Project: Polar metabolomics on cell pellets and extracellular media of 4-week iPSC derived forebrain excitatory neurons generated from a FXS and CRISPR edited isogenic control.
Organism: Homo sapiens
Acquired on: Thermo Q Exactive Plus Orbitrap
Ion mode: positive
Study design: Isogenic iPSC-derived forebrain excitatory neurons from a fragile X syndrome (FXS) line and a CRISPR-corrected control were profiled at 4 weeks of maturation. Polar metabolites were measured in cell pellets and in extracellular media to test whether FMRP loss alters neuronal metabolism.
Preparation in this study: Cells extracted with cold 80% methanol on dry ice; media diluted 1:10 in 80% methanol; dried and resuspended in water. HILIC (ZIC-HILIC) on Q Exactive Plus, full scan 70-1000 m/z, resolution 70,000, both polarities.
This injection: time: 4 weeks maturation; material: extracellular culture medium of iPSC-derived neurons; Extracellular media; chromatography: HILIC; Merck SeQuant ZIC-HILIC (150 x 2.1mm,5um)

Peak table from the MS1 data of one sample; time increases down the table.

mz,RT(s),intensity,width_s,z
503.051,446,1.3e5,7,-
283.050,446,1.3e5,9,-
393.050,446,1.3e5,10,-
212.087,446,1.2e5,17,-
287.044,446,9.6e4,9,-
707.075,446,9.3e4,6,-
196.007,446,8.7e4,10,-
83.050,446,6.6e4,20,-
134.081,446,6.6e4,13,-
658.066,446,5.8e4,6,-
158.981,446,5.0e4,13,-
208.170,446,4.3e4,10,-
112.059,446,4.1e4,13,-
158.154,448,7.8e5,24,1
198.011,448,2.6e5,22,-
144.102,448,2.2e5,63,-
284.164,448,1.5e5,10,-
193.134,448,1.2e5,72,-
138.055,448,1.0e5,34,-
200.165,448,1.0e5,40,-
129.055,448,9.1e4,10,-
188.092,448,8.8e4,33,-
130.050,448,8.2e4,22,-
111.044,448,8.0e4,9,-
127.062,448,5.4e4,27,-
181.108,448,5.4e4,17,-
177.113,448,5.3e4,13,-
113.046,448,5.0e4,16,-
212.116,448,4.3e4,11,-
118.082,448,4.2e4,10,-
144.066,449,3.7e5,46,-
156.984,449,1.6e5,22,-
309.042,449,1.1e5,6,-
194.010,449,1.0e5,16,-
140.126,449,8.1e4,49,-
76.040,449,5.9e4,9,-
96.922,450,9.3e4,24,-
252.108,450,8.6e4,9,-
127.050,450,8.5e4,50,-
184.030,450,6.9e4,26,-
